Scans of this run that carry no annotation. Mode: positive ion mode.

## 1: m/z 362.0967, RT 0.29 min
peak_mz = 85.0289 | relInt = 6 / peak_mz = 97.0281 | relInt = 9 / peak_mz = 127.0385 | relInt = 15 / peak_mz = 145.0480 | relInt = 11 / peak_mz = 155.0264 | relInt = 5 / peak_mz = 158.9975 | relInt = 9 / peak_mz = 161.0265 | relInt = 6 / peak_mz = 170.9976 | relInt = 9 / peak_mz = 177.0057 | relInt = 7 / peak_mz = 182.0331 | relInt = 7 / peak_mz = 182.9933 | relInt = 5 / peak_mz = 185.0404 | relInt = 22 / peak_mz = 189.0073 | relInt = 6 / peak_mz = 191.0387 | relInt = 16 / peak_mz = 200.0436 | relInt = 8 / peak_mz = 201.0062 | relInt = 10 / peak_mz = 203.0517 | relInt = 100 / peak_mz = 219.0166 | relInt = 13 / peak_mz = 243.0160 | relInt = 5 / peak_mz = 261.0274 | relInt = 19 / peak_mz = 279.0390 | relInt = 12 / peak_mz = 321.0454 | relInt = 4

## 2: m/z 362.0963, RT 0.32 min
peak_mz = 85.0302 | relInt = 4 / peak_mz = 115.0381 | relInt = 4 / peak_mz = 127.0385 | relInt = 15 / peak_mz = 145.0481 | relInt = 5 / peak_mz = 155.0277 | relInt = 9 / peak_mz = 158.9950 | relInt = 10 / peak_mz = 161.0267 | relInt = 5 / peak_mz = 170.0329 | relInt = 5 / peak_mz = 170.9975 | relInt = 5 / peak_mz = 182.9938 | relInt = 7 / peak_mz = 185.0412 | relInt = 18 / peak_mz = 189.0023 | relInt = 5 / peak_mz = 191.0364 | relInt = 16 / peak_mz = 200.0417 | relInt = 20 / peak_mz = 201.0069 | relInt = 9 / peak_mz = 203.0512 | relInt = 100 / peak_mz = 219.0153 | relInt = 9 / peak_mz = 237.0248 | relInt = 4 / peak_mz = 243.0204 | relInt = 5 / peak_mz = 249.0298 | relInt = 4 / peak_mz = 261.0270 | relInt = 17 / peak_mz = 279.0368 | relInt = 11

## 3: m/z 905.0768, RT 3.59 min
peak_mz = 200.0379 | relInt = 4 / peak_mz = 216.0320 | relInt = 20 / peak_mz = 217.0393 | relInt = 81 / peak_mz = 218.0430 | relInt = 9 / peak_mz = 219.0376 | relInt = 4 / peak_mz = 236.0001 | relInt = 11 / peak_mz = 436.0386 | relInt = 4 / peak_mz = 453.0420 | relInt = 100 / peak_mz = 454.0449 | relInt = 24 / peak_mz = 455.0389 | relInt = 11

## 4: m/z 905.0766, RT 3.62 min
peak_mz = 152.0691 | relInt = 4 / peak_mz = 200.0381 | relInt = 4 / peak_mz = 216.0319 | relInt = 20 / peak_mz = 217.0393 | relInt = 96 / peak_mz = 218.0423 | relInt = 10 / peak_mz = 219.0370 | relInt = 3 / peak_mz = 236.0000 | relInt = 17 / peak_mz = 436.0393 | relInt = 4 / peak_mz = 453.0421 | relInt = 100 / peak_mz = 454.0468 | relInt = 23 / peak_mz = 455.0373 | relInt = 10

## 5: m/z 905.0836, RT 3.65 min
peak_mz = 152.0699 | relInt = 4 / peak_mz = 200.0350 | relInt = 5 / peak_mz = 216.0300 | relInt = 15 / peak_mz = 217.0388 | relInt = 77 / peak_mz = 218.0403 | relInt = 9 / peak_mz = 219.0358 | relInt = 3 / peak_mz = 235.9993 | relInt = 11 / peak_mz = 436.0394 | relInt = 4 / peak_mz = 453.0431 | relInt = 100 / peak_mz = 454.0467 | relInt = 17 / peak_mz = 455.0416 | relInt = 9 / peak_mz = 456.0447 | relInt = 4

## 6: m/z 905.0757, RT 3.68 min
peak_mz = 203.0516 | relInt = 5 / peak_mz = 216.0293 | relInt = 10 / peak_mz = 217.0394 | relInt = 90 / peak_mz = 218.0358 | relInt = 9 / peak_mz = 236.0006 | relInt = 12 / peak_mz = 372.0851 | relInt = 6 / peak_mz = 453.0428 | relInt = 100 / peak_mz = 454.0435 | relInt = 22 / peak_mz = 455.0348 | relInt = 7 / peak_mz = 456.0435 | relInt = 5

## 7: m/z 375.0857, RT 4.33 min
peak_mz = 107.0481 | relInt = 5 / peak_mz = 136.0754 | relInt = 14 / peak_mz = 171.0102 | relInt = 100 / peak_mz = 172.0143 | relInt = 12 / peak_mz = 173.0094 | relInt = 5 / peak_mz = 272.0357 | relInt = 24 / peak_mz = 273.0373 | relInt = 6 / peak_mz = 284.1410 | relInt = 5 / peak_mz = 288.0676 | relInt = 11 / peak_mz = 306.0781 | relInt = 8 / peak_mz = 313.1693 | relInt = 4 / peak_mz = 327.1862 | relInt = 7 / peak_mz = 328.1945 | relInt = 6

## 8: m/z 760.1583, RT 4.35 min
peak_mz = 458.0749 | relInt = 5 / peak_mz = 749.1655 | relInt = 100 / peak_mz = 750.1683 | relInt = 43 / peak_mz = 751.1658 | relInt = 20 / peak_mz = 752.1719 | relInt = 7

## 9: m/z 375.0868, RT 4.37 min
peak_mz = 136.0752 | relInt = 10 / peak_mz = 171.0107 | relInt = 100 / peak_mz = 172.0152 | relInt = 7 / peak_mz = 173.0079 | relInt = 6 / peak_mz = 272.0369 | relInt = 16 / peak_mz = 288.0674 | relInt = 6 / peak_mz = 306.0838 | relInt = 5 / peak_mz = 313.1688 | relInt = 5 / peak_mz = 328.1908 | relInt = 4

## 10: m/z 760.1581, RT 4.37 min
peak_mz = 458.0691 | relInt = 7 / peak_mz = 601.1470 | relInt = 5 / peak_mz = 749.1658 | relInt = 100 / peak_mz = 750.1715 | relInt = 44 / peak_mz = 751.1666 | relInt = 21 / peak_mz = 752.1687 | relInt = 8

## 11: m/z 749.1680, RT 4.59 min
peak_mz = 458.0730 | relInt = 5 / peak_mz = 579.1622 | relInt = 12 / peak_mz = 623.1267 | relInt = 10 / peak_mz = 624.1336 | relInt = 5 / peak_mz = 635.1191 | relInt = 10 / peak_mz = 637.1063 | relInt = 4 / peak_mz = 749.1650 | relInt = 100

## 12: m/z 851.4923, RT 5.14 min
peak_mz = 86.0976 | relInt = 16 / peak_mz = 169.1331 | relInt = 72 / peak_mz = 183.1489 | relInt = 34 / peak_mz = 197.1285 | relInt = 14 / peak_mz = 211.1442 | relInt = 48 / peak_mz = 231.1685 | relInt = 56 / peak_mz = 310.2083 | relInt = 12 / peak_mz = 324.2278 | relInt = 22 / peak_mz = 338.1339 | relInt = 74 / peak_mz = 409.2062 | relInt = 62 / peak_mz = 410.2130 | relInt = 15 / peak_mz = 437.2036 | relInt = 100 / peak_mz = 438.2068 | relInt = 30 / peak_mz = 441.3085 | relInt = 30 / peak_mz = 517.8178 | relInt = 12 / peak_mz = 550.2870 | relInt = 38 / peak_mz = 607.3113 | relInt = 16 / peak_mz = 630.8424 | relInt = 15 / peak_mz = 679.3668 | relInt = 14 / peak_mz = 679.8706 | relInt = 15 / peak_mz = 683.3921 | relInt = 12 / peak_mz = 711.3965 | relInt = 19

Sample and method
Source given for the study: food metagenome
Instrument: maXis
Preparation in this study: Standard ethanol extraction of food; C18 reversed-phase UHPLC; Bruker maXis Impact qTOF, positive polarity LC-MS/MS.
Extract: ethanol
Method: C18 UHPLC, positive mode, maXis Impact
Material: cupcake, black frosting
Study: GFOP - Food - plate25 complex mixed
